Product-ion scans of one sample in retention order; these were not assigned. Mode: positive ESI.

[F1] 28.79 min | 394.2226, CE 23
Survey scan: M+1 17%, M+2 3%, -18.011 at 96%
53.055 = 1.00; 68.996 = 0.79; 70.092 = 0.85; 102.875 = 0.75; 119.148 = 0.90; 284.344 = 0.85

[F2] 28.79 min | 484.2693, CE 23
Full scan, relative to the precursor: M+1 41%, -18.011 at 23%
54.039 = 0.48; 133.876 = 0.48; 202.089 = 1.00; 205.112 = 0.49; 248.722 = 0.57; 324.038 = 0.52; 484.275 = 0.74

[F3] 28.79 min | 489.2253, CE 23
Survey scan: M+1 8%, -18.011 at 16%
129.855 = 0.06; 228.967 = 0.06; 321.047 = 0.06; 361.318 = 0.07; 400.984 = 0.07; 418.996 = 0.07; 489.225 = 1.00

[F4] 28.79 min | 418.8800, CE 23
78.065 = 0.51; 85.989 = 0.51; 97.031 = 0.49; 105.863 = 0.59; 130.829 = 0.47; 145.870 = 0.48; 164.805 = 0.48; 202.089 = 1.00; 228.970 = 0.62; 284.273 = 0.50

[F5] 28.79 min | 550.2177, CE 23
76.935 = 0.54; 92.939 = 0.49; 106.126 = 0.46; 202.089 = 1.00; 362.126 = 0.47; 492.452 = 0.49

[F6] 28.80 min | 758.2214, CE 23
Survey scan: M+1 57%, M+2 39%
221.085 = 0.19; 239.095 = 0.19; 281.051 = 0.47; 295.104 = 0.13; 299.062 = 1.00; 355.070 = 0.47; 359.027 = 0.36; 415.036 = 0.40; 429.089 = 0.70; 503.108 = 0.55

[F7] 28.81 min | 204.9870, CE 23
88.978 = 0.24; 102.103 = 0.13; 199.922 = 0.12; 202.090 = 0.23; 204.987 = 1.00

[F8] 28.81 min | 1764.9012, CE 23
228.959 = 1.00; 228.975 = 0.55; 398.982 = 0.33; 492.525 = 0.31; 945.289 = 0.32; 1695.314 = 0.34; 1712.389 = 0.35

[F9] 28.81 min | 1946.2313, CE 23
208.785 = 0.80; 223.273 = 0.81; 276.873 = 0.82; 400.539 = 0.81; 402.126 = 0.87; 471.275 = 0.87; 603.129 = 0.96; 957.903 = 0.94; 1475.391 = 0.95; 1884.198 = 1.00

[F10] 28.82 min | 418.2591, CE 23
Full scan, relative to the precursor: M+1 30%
57.204 = 0.81; 77.484 = 0.90; 84.148 = 0.90; 91.656 = 0.84; 110.064 = 0.90; 136.160 = 0.83; 142.368 = 1.00; 149.481 = 0.97; 168.547 = 0.80; 252.322 = 0.82

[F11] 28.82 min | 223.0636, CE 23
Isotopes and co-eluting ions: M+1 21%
54.942 = 0.30; 116.056 = 0.28; 124.857 = 0.26; 200.029 = 0.23; 200.108 = 0.25; 202.089 = 0.50; 223.064 = 1.00

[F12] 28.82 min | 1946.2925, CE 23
202.089 = 1.00; 242.750 = 0.53; 358.170 = 0.54; 469.450 = 0.58; 657.933 = 0.52; 672.401 = 0.71; 689.144 = 0.55; 782.454 = 0.52; 1718.524 = 0.55; 1729.349 = 0.54

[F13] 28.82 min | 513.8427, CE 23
61.199 = 0.58; 94.385 = 0.55; 95.204 = 0.59; 99.602 = 0.50; 101.853 = 0.61; 116.095 = 0.57; 127.325 = 0.56; 202.089 = 1.00; 208.359 = 0.59; 232.679 = 0.67

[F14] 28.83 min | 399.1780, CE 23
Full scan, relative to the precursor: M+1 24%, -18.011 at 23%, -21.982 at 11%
78.088 = 0.02; 79.115 = 0.02; 86.992 = 0.02; 97.899 = 0.02; 99.116 = 0.02; 173.097 = 0.02; 228.967 = 0.03; 399.178 = 1.00

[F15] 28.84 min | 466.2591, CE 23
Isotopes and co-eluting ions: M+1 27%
111.984 = 0.17; 133.099 = 0.17; 168.096 = 0.18; 202.078 = 1.00

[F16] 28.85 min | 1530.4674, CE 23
202.078 = 1.00; 331.531 = 0.19; 353.951 = 0.17; 366.575 = 0.18; 437.939 = 0.18; 624.407 = 0.19; 911.728 = 0.21

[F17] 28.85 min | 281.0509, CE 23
63.012 = 0.15; 144.030 = 0.15; 202.078 = 1.00; 237.858 = 0.16; 281.051 = 0.33

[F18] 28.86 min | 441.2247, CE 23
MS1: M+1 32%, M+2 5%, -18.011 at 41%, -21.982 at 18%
52.982 = 0.03; 56.008 = 0.03; 57.014 = 0.04; 66.900 = 0.03; 91.879 = 0.03; 172.055 = 0.03; 202.078 = 0.21; 234.075 = 0.03; 441.224 = 1.00

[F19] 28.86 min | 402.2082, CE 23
146.912 = 0.18; 158.904 = 0.19; 202.078 = 1.00; 309.782 = 0.17; 355.756 = 0.18; 370.690 = 0.19

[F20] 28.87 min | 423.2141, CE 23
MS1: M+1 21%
112.082 = 0.07; 117.033 = 0.08; 162.878 = 0.08; 202.077 = 0.47; 239.153 = 0.07; 248.732 = 0.09; 423.213 = 1.00

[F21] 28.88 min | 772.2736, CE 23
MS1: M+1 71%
107.967 = 0.26; 202.077 = 1.00; 245.076 = 0.15; 248.763 = 0.17; 584.827 = 0.18; 596.016 = 0.18

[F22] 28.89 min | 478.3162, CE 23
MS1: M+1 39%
121.123 = 0.57; 133.025 = 0.74; 228.966 = 1.00; 244.178 = 0.67; 365.274 = 0.70; 423.435 = 0.70

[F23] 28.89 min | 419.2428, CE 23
53.600 = 0.67; 68.511 = 0.73; 79.473 = 0.88; 102.535 = 0.68; 181.958 = 0.75; 203.071 = 1.00; 331.664 = 0.91

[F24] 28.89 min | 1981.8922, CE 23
171.237 = 0.83; 185.686 = 0.71; 215.470 = 0.67; 281.660 = 0.85; 1314.430 = 0.76; 1370.796 = 0.84; 1391.046 = 0.93; 1454.394 = 0.95; 1476.448 = 1.00

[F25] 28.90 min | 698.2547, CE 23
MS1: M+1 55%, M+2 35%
79.888 = 0.71; 114.913 = 0.73; 154.927 = 0.81; 206.067 = 0.80; 238.181 = 0.81; 295.102 = 1.00; 417.821 = 0.71; 430.880 = 0.71; 454.090 = 0.80; 497.285 = 0.71

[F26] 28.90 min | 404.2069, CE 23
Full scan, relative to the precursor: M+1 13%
53.638 = 0.22; 66.393 = 0.23; 103.829 = 0.19; 123.579 = 0.19; 126.987 = 0.22; 200.670 = 0.22; 228.966 = 1.00; 255.467 = 0.22

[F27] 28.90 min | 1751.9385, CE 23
158.102 = 0.87; 179.717 = 0.71; 181.444 = 0.80; 223.142 = 0.82; 380.499 = 0.77; 445.977 = 0.88; 606.437 = 0.87; 917.605 = 1.00; 1510.827 = 0.77

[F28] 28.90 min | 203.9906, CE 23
53.998 = 0.12; 82.092 = 0.13; 82.102 = 0.14; 175.911 = 0.12; 203.991 = 1.00

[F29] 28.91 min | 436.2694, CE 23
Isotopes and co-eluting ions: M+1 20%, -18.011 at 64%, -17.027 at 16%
55.911 = 0.92; 73.983 = 0.81; 97.117 = 0.75; 162.948 = 0.77; 423.338 = 1.00

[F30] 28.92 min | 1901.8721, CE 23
157.158 = 0.77; 160.980 = 0.75; 220.852 = 0.95; 228.970 = 0.82; 263.545 = 0.78; 448.875 = 0.93; 748.982 = 1.00; 1196.031 = 0.86; 1203.261 = 0.87

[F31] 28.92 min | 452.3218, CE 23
56.954 = 0.86; 81.020 = 0.75; 81.926 = 0.69; 155.138 = 0.80; 162.804 = 0.74; 196.195 = 1.00; 236.885 = 0.81; 281.343 = 0.89; 292.062 = 0.89

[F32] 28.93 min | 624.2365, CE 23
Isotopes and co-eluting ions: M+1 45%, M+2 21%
70.103 = 0.49; 93.934 = 0.61; 202.089 = 1.00; 227.752 = 0.47; 250.068 = 0.46

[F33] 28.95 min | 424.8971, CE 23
73.989 = 0.53; 80.873 = 0.50; 93.048 = 0.51; 135.118 = 0.46; 137.009 = 0.53; 202.090 = 1.00; 320.995 = 0.56

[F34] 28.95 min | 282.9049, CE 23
70.089 = 0.53; 152.850 = 0.62; 185.878 = 0.56; 202.089 = 1.00

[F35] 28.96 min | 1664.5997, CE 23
158.122 = 0.70; 160.850 = 0.58; 180.609 = 0.59; 194.631 = 0.60; 202.089 = 1.00; 203.070 = 0.58; 303.458 = 0.58; 497.303 = 0.61; 510.311 = 0.58; 829.191 = 0.63

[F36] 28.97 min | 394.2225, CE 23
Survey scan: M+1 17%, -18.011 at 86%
52.052 = 0.81; 101.978 = 0.95; 132.115 = 1.00; 137.171 = 0.83; 180.078 = 0.82

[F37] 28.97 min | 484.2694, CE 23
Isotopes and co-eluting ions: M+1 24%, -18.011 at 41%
52.982 = 0.69; 95.115 = 0.73; 120.863 = 0.81; 202.110 = 0.79; 228.961 = 1.00; 234.235 = 0.65; 484.275 = 0.85

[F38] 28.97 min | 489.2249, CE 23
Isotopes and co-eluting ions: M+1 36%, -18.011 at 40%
73.026 = 0.06; 140.943 = 0.05; 221.021 = 0.07; 263.900 = 0.05; 489.225 = 1.00

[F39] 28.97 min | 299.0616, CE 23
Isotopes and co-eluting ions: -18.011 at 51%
66.034 = 0.59; 77.048 = 0.60; 162.916 = 0.57; 225.127 = 1.00; 251.859 = 0.68; 282.184 = 0.64; 283.980 = 0.65

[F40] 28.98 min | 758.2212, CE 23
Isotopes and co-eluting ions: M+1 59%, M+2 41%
149.045 = 0.17; 221.085 = 0.19; 239.095 = 0.28; 281.051 = 0.34; 299.062 = 1.00; 355.069 = 0.46; 359.029 = 0.34; 415.037 = 0.40; 429.089 = 0.74; 503.107 = 0.64

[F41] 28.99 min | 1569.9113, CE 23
167.319 = 1.00; 223.211 = 0.84; 319.104 = 0.94; 395.740 = 0.95; 656.246 = 0.89; 1190.387 = 0.90

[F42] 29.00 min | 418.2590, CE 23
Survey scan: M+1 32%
58.020 = 0.92; 72.029 = 0.88; 125.041 = 1.00; 297.896 = 0.96; 322.123 = 0.93

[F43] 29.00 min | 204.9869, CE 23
46.936 = 0.09; 69.095 = 0.11; 88.978 = 0.10; 121.121 = 0.11; 204.987 = 1.00

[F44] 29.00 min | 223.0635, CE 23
135.082 = 0.28; 135.943 = 0.28; 223.064 = 1.00

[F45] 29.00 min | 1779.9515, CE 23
159.992 = 0.48; 202.089 = 1.00; 252.984 = 0.53; 519.186 = 0.51; 556.630 = 0.46; 699.291 = 0.58; 1091.282 = 0.50; 1159.922 = 0.48; 1472.036 = 0.49; 1632.106 = 0.55

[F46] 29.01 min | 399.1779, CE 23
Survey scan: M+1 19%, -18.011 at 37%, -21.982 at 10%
61.896 = 0.02; 85.028 = 0.02; 86.935 = 0.02; 87.027 = 0.02; 137.042 = 0.02; 202.066 = 0.05; 247.989 = 0.02; 399.177 = 1.00

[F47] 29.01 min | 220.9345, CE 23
58.027 = 0.23; 90.977 = 1.00; 202.066 = 0.55; 202.090 = 0.50

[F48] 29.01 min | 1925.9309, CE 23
170.892 = 0.55; 190.738 = 0.56; 202.089 = 1.00; 204.903 = 0.55; 228.965 = 0.69; 348.318 = 0.62; 624.419 = 0.60; 637.348 = 0.66; 806.104 = 0.57; 1115.085 = 0.62

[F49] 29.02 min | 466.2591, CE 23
202.089 = 1.00; 205.158 = 0.49; 218.028 = 0.51; 271.765 = 0.53; 427.914 = 0.52; 429.465 = 0.54

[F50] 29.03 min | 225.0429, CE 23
58.907 = 0.19; 68.921 = 0.19; 71.081 = 0.20; 202.089 = 0.32; 225.043 = 1.00

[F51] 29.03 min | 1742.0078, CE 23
202.089 = 1.00; 222.262 = 0.63; 334.745 = 0.62; 377.593 = 0.56; 559.723 = 0.71; 876.479 = 0.69

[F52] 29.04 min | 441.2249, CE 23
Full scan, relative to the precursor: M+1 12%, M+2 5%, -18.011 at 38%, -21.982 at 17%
64.016 = 0.03; 196.889 = 0.03; 254.881 = 0.03; 441.225 = 1.00

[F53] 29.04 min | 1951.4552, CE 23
151.070 = 0.59; 161.868 = 0.60; 192.900 = 0.65; 202.089 = 1.00; 376.501 = 0.60; 397.497 = 0.59; 624.153 = 0.63; 641.400 = 0.63; 937.790 = 0.73; 1352.965 = 0.62

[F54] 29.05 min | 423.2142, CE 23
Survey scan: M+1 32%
118.140 = 0.06; 168.181 = 0.08; 202.089 = 0.14; 212.141 = 0.07; 423.214 = 1.00

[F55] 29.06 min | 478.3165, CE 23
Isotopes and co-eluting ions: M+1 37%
59.511 = 0.98; 65.000 = 1.00; 72.343 = 1.00; 199.556 = 0.94; 307.592 = 0.96; 336.906 = 0.93

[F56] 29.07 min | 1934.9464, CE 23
172.088 = 0.54; 179.640 = 0.60; 228.963 = 1.00; 352.833 = 0.51; 576.132 = 0.65; 624.417 = 0.56; 683.084 = 0.61; 964.060 = 0.55; 985.708 = 0.66; 1421.005 = 0.59

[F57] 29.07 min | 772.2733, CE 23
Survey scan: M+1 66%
80.948 = 0.70; 123.160 = 0.52; 202.089 = 1.00; 268.996 = 0.53; 413.808 = 0.52

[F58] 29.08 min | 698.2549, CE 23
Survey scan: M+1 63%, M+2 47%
80.948 = 0.45; 202.066 = 1.00; 369.123 = 0.54; 526.015 = 0.39; 630.095 = 0.41

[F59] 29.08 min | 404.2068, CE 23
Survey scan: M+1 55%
203.866 = 0.81; 228.966 = 0.94; 281.147 = 1.00; 306.957 = 0.87; 335.340 = 0.91; 354.937 = 0.89; 362.390 = 0.78

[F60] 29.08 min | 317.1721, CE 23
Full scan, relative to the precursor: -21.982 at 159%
74.085 = 0.45; 110.060 = 0.48; 118.157 = 0.48; 139.088 = 0.50; 172.024 = 0.43; 202.089 = 1.00; 261.861 = 0.47

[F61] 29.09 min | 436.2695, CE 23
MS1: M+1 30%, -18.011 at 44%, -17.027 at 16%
88.978 = 0.57; 106.059 = 0.47; 145.885 = 0.50; 202.089 = 1.00; 259.995 = 0.55; 319.923 = 0.43

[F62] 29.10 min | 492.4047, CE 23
124.118 = 0.26; 190.117 = 0.25; 193.903 = 0.28; 202.078 = 1.00; 228.966 = 0.34; 253.898 = 0.27; 400.246 = 0.30; 408.109 = 0.28; 432.068 = 0.30

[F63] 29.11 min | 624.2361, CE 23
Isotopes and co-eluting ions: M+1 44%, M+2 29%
102.891 = 0.15; 111.903 = 0.14; 155.980 = 0.14; 202.078 = 1.00; 228.967 = 0.26; 240.874 = 0.19; 366.441 = 0.16; 484.678 = 0.17; 583.673 = 0.16

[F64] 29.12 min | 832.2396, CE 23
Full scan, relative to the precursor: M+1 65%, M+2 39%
202.078 = 0.35; 221.084 = 0.12; 281.051 = 0.18; 299.062 = 0.38; 355.069 = 1.00; 365.828 = 0.10; 415.037 = 0.10; 429.090 = 0.12; 430.293 = 0.09; 593.394 = 0.09

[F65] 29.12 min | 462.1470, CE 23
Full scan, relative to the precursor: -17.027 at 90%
59.084 = 0.20; 202.078 = 1.00; 228.960 = 0.60; 228.975 = 0.44; 248.248 = 0.19; 334.756 = 0.22

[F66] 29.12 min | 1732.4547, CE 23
150.021 = 0.21; 150.971 = 0.16; 169.016 = 0.18; 202.078 = 1.00; 515.571 = 0.20; 893.501 = 0.19; 948.562 = 0.20; 1176.941 = 0.18; 1207.816 = 0.20

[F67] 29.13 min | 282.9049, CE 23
61.062 = 0.15; 80.966 = 0.18; 129.054 = 0.17; 150.042 = 0.16; 202.078 = 1.00; 203.081 = 0.22

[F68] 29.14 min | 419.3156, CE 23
69.880 = 0.18; 88.978 = 0.26; 103.005 = 0.15; 124.069 = 0.18; 174.160 = 0.14; 183.109 = 0.15; 202.078 = 1.00; 228.967 = 0.23

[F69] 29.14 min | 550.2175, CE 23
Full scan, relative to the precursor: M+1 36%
70.021 = 0.19; 87.107 = 0.19; 147.836 = 0.20; 202.078 = 1.00; 263.215 = 0.20; 375.985 = 0.16; 418.718 = 0.19; 472.753 = 0.20

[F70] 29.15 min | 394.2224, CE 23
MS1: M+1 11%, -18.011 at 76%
65.913 = 1.00; 67.068 = 0.90; 142.918 = 0.98; 206.961 = 1.00; 282.273 = 0.98

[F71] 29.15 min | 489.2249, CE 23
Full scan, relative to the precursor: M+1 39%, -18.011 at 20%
54.070 = 0.06; 77.896 = 0.05; 109.908 = 0.05; 168.139 = 0.05; 173.037 = 0.04; 303.767 = 0.05; 358.173 = 0.06; 408.712 = 0.05; 445.217 = 0.05; 489.225 = 1.00

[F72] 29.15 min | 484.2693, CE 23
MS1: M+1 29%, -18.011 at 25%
61.995 = 0.43; 72.096 = 0.45; 151.181 = 0.45; 189.117 = 0.44; 212.249 = 0.44; 228.962 = 0.85; 228.974 = 0.54; 334.049 = 0.52; 356.839 = 0.42; 484.276 = 1.00

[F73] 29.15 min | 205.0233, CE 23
54.080 = 0.10; 88.978 = 0.27; 95.093 = 0.13; 112.853 = 0.10; 194.186 = 0.11; 205.023 = 1.00

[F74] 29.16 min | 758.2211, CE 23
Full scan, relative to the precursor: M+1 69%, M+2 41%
149.045 = 0.15; 221.085 = 0.19; 239.095 = 0.15; 281.051 = 0.40; 299.062 = 1.00; 355.069 = 0.41; 359.028 = 0.41; 415.037 = 0.37; 429.088 = 0.67; 503.107 = 0.69

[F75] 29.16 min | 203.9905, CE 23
63.962 = 0.13; 88.931 = 0.13; 203.991 = 1.00

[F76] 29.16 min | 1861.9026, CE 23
166.211 = 0.50; 202.089 = 1.00; 258.695 = 0.48; 330.245 = 0.53; 395.107 = 0.48; 483.262 = 0.54; 731.011 = 0.56; 750.423 = 0.53; 833.786 = 0.51; 1625.825 = 0.62

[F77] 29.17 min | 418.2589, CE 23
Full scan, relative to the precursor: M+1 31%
65.928 = 0.79; 88.978 = 0.94; 140.134 = 0.78; 183.105 = 0.78; 200.765 = 0.87; 215.797 = 0.87; 303.030 = 0.92; 303.370 = 1.00; 307.264 = 0.95

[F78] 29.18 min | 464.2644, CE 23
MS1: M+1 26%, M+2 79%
50.273 = 0.26; 65.396 = 0.26; 83.729 = 0.29; 150.155 = 0.27; 168.702 = 0.28; 184.705 = 0.31; 215.292 = 0.31; 228.970 = 1.00; 270.590 = 0.27

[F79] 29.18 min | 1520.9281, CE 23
179.474 = 0.84; 185.440 = 0.81; 328.896 = 0.82; 807.669 = 0.98; 1099.661 = 1.00; 1204.183 = 0.93

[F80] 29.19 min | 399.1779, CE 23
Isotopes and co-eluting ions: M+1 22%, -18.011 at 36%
60.606 = 0.02; 67.182 = 0.02; 76.245 = 0.02; 79.545 = 0.02; 106.601 = 0.02; 318.138 = 0.02; 399.178 = 1.00

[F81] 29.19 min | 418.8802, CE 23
52.986 = 1.00; 163.056 = 1.00; 194.975 = 0.90; 264.835 = 0.85; 406.015 = 0.96

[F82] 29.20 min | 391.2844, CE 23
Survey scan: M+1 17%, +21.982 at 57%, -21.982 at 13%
51.941 = 0.49; 103.100 = 0.62; 202.089 = 1.00; 380.240 = 0.51

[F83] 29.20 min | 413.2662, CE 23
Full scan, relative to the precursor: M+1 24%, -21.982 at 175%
52.000 = 0.10; 55.982 = 0.11; 90.105 = 0.11; 123.077 = 0.12; 202.090 = 0.18; 228.784 = 0.11; 228.960 = 0.10; 233.740 = 0.10; 409.956 = 0.11; 413.266 = 1.00

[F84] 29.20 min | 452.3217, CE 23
88.978 = 0.72; 111.050 = 0.71; 112.055 = 0.69; 118.921 = 0.73; 228.965 = 1.00; 266.752 = 0.81; 308.985 = 0.73

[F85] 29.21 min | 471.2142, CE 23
57.069 = 0.19; 68.914 = 0.21; 163.991 = 0.19; 170.938 = 0.19; 202.089 = 0.38; 244.000 = 0.21; 380.848 = 0.22; 461.776 = 0.21; 469.516 = 0.21; 471.214 = 1.00

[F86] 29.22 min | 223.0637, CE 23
68.004 = 0.24; 70.096 = 0.19; 91.020 = 0.18; 104.936 = 0.20; 106.011 = 0.20; 159.088 = 0.21; 223.064 = 1.00

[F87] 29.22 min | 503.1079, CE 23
106.912 = 0.28; 149.045 = 0.31; 258.849 = 0.28; 281.051 = 0.44; 299.062 = 1.00; 415.036 = 0.78

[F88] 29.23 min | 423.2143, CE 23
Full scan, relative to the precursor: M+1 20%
88.978 = 0.08; 125.096 = 0.06; 243.737 = 0.07; 270.064 = 0.06; 273.082 = 0.06; 273.788 = 0.06; 423.214 = 1.00

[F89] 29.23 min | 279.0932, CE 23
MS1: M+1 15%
50.021 = 0.05; 93.249 = 0.05; 279.093 = 1.00

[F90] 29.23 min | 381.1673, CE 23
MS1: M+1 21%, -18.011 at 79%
68.384 = 0.05; 75.330 = 0.05; 84.725 = 0.05; 91.650 = 0.05; 101.758 = 0.05; 198.331 = 0.05; 256.599 = 0.05; 275.594 = 0.05; 276.282 = 0.05; 381.167 = 1.00

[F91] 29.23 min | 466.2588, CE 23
55.971 = 0.82; 97.966 = 0.88; 154.110 = 0.82; 228.968 = 1.00

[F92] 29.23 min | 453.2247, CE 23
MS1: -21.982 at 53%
124.093 = 0.28; 144.040 = 0.24; 191.120 = 0.29; 231.107 = 0.26; 269.129 = 0.29; 453.224 = 1.00

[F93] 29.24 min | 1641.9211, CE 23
152.580 = 0.83; 153.452 = 0.80; 206.877 = 0.73; 251.598 = 0.86; 273.385 = 0.80; 289.209 = 0.99; 460.395 = 0.97; 895.059 = 0.82; 1045.669 = 0.81; 1420.258 = 1.00

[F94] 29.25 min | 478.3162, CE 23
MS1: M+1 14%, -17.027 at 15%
94.036 = 0.46; 144.971 = 0.54; 202.090 = 1.00; 287.252 = 0.59

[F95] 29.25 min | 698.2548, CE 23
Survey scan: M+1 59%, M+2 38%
199.159 = 0.67; 221.085 = 0.71; 239.095 = 0.78; 248.178 = 0.77; 291.095 = 0.69; 295.103 = 1.00; 378.952 = 0.70; 612.123 = 0.89; 624.411 = 0.72; 631.807 = 0.70

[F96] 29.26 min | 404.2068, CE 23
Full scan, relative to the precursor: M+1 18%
73.085 = 0.52; 78.886 = 0.57; 78.907 = 0.62; 140.146 = 0.55; 148.043 = 0.58; 202.089 = 1.00; 373.061 = 0.54; 392.842 = 0.68

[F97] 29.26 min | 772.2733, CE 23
107.967 = 0.22; 224.872 = 0.21; 228.969 = 1.00; 235.751 = 0.21; 404.371 = 0.22

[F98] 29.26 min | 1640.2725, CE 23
165.974 = 0.85; 176.694 = 0.88; 179.536 = 0.82; 234.202 = 0.96; 279.918 = 0.84; 291.104 = 0.81; 571.496 = 1.00; 575.439 = 0.85; 1312.835 = 0.98

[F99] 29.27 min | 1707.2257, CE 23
171.510 = 0.31; 178.567 = 0.34; 182.181 = 0.35; 228.972 = 1.00; 238.241 = 0.32; 310.780 = 0.42; 378.184 = 0.33; 1047.072 = 0.45; 1340.598 = 0.39; 1669.594 = 0.35

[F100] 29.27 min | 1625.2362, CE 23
168.991 = 0.85; 185.202 = 0.98; 306.313 = 0.87; 473.466 = 1.00; 474.938 = 0.99; 502.702 = 0.92; 1306.456 = 1.00

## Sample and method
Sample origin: Homo sapiens
Mass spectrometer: Thermo Orbitrap Exploris 240
Preparation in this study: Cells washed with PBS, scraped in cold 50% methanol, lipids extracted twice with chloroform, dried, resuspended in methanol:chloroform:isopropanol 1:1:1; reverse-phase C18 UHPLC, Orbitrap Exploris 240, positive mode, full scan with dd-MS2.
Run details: time: 24 hours post infection; treatment: HCMV infection (TB40/E-GFP); material: cultured fibroblast cells; strain: HFF-hTERT fibroblasts
Data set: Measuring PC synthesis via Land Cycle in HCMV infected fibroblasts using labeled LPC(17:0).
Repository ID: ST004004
